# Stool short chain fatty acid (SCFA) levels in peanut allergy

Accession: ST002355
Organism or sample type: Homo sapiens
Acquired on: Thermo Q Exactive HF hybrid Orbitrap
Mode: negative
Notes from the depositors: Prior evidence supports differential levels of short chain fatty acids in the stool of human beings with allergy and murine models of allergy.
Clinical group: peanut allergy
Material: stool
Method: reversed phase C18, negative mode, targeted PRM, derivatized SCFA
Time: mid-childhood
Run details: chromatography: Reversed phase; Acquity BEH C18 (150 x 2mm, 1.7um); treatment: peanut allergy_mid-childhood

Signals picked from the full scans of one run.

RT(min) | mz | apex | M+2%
4.41 | 351.901 | 7.9e3 | -
4.41 | 228.963 | 7.8e3 | -
4.41 | 228.897 | 6.9e3 | -
4.41 | 327.843 | 6.4e3 | -
4.41 | 174.828 | 1.0e4 | -
4.41 | 191.930 | 9.4e3 | -
4.41 | 205.892 | 8.0e3 | -
4.41 | 227.966 | 6.8e3 | -
4.42 | 488.829 | 1.7e4 | -
4.42 | 252.996 | 7.3e3 | -
4.43 | 277.937 | 9.9e3 | -
4.43 | 332.847 | 7.9e3 | -
4.43 | 171.027 | 7.6e3 | -
4.43 | 199.936 | 7.5e3 | -
4.43 | 206.939 | 7.0e3 | -
4.44 | 282.954 | 2.8e4 | -
4.44 | 312.084 | 2.5e4 | -
4.44 | 345.864 | 8.7e3 | -
4.44 | 200.919 | 7.1e3 | -
4.44 | 288.937 | 6.8e3 | -
4.44 | 214.048 | 6.7e3 | -
4.44 | 176.817 | 6.7e3 | -
4.44 | 208.824 | 6.2e3 | -
4.44 | 228.994 | 6.1e3 | -
4.44 | 267.887 | 1.3e4 | -
4.44 | 177.865 | 1.2e4 | -
4.44 | 234.929 | 7.3e3 | -
4.44 | 369.861 | 7.3e3 | -
4.44 | 228.897 | 6.9e3 | -
4.44 | 167.055 | 6.5e3 | -
4.44 | 382.838 | 6.3e3 | -
4.45 | 295.105 | 2.5e4 | -
4.45 | 155.931 | 1.3e4 | -
4.45 | 291.007 | 1.2e4 | -
4.45 | 159.102 | 6.6e3 | -
4.45 | 161.925 | 6.3e3 | -
4.46 | 341.906 | 1.0e4 | -
4.46 | 221.004 | 7.2e3 | -
4.46 | 375.862 | 7.0e3 | -
4.46 | 323.014 | 8.5e3 | -
4.46 | 262.892 | 1.6e4 | -
4.46 | 202.997 | 8.8e3 | -
4.46 | 301.805 | 8.2e3 | -
4.46 | 372.904 | 6.9e3 | -
4.47 | 379.839 | 7.3e3 | -
4.47 | 340.860 | 6.9e3 | -
4.47 | 199.850 | 7.5e3 | -
4.47 | 172.027 | 6.9e3 | -
4.47 | 377.858 | 6.7e3 | -
4.47 | 248.919 | 6.5e3 | -
4.47 | 266.924 | 6.3e3 | -
4.48 | 174.828 | 1.2e4 | -
4.48 | 355.894 | 8.8e3 | -
4.48 | 188.951 | 7.8e3 | -
4.48 | 227.966 | 7.5e3 | -
4.48 | 255.951 | 7.3e3 | -
4.48 | 261.920 | 6.9e3 | -
4.48 | 219.931 | 1.8e4 | -
4.48 | 446.766 | 8.6e3 | -
4.48 | 163.039 | 8.4e3 | -
4.48 | 268.868 | 7.3e3 | -
4.48 | 176.817 | 6.1e3 | -
4.49 | 197.043 | 8.7e3 | -
4.49 | 310.887 | 7.9e3 | -
4.49 | 198.894 | 7.2e3 | -
4.49 | 289.024 | 2.3e4 | -
4.49 | 163.846 | 1.6e4 | -
4.49 | 225.007 | 1.3e4 | -
4.49 | 202.928 | 1.5e4 | -
4.49 | 218.982 | 1.3e4 | -
4.49 | 292.909 | 1.1e4 | -
4.49 | 276.992 | 9.1e3 | -
4.49 | 200.889 | 8.5e3 | -
4.49 | 363.869 | 8.2e3 | -
4.49 | 354.858 | 7.9e3 | -
4.49 | 210.834 | 7.8e3 | -
4.49 | 219.008 | 7.6e3 | -
4.50 | 358.810 | 1.2e4 | -
4.50 | 323.901 | 1.1e4 | -
4.50 | 248.900 | 7.2e3 | -
4.50 | 266.855 | 7.1e3 | -
4.50 | 231.863 | 7.4e3 | -
4.50 | 185.081 | 6.4e3 | -
4.51 | 206.840 | 2.5e4 | -
4.51 | 168.989 | 9.6e3 | -
4.51 | 175.968 | 6.3e3 | -
4.51 | 445.832 | 6.2e3 | -
4.51 | 287.913 | 1.3e4 | -
4.51 | 276.879 | 8.7e3 | -
4.51 | 207.890 | 7.8e3 | -
4.51 | 154.897 | 6.9e3 | -
4.51 | 229.901 | 6.3e3 | -
4.51 | 172.870 | 6.1e3 | -
4.52 | 308.998 | 1.2e4 | -
4.52 | 289.937 | 6.8e3 | -
4.52 | 279.073 | 6.8e3 | -
4.52 | 353.857 | 1.4e4 | -
4.52 | 198.922 | 1.0e4 | -
4.52 | 261.880 | 8.3e3 | -
4.52 | 268.868 | 7.2e3 | -
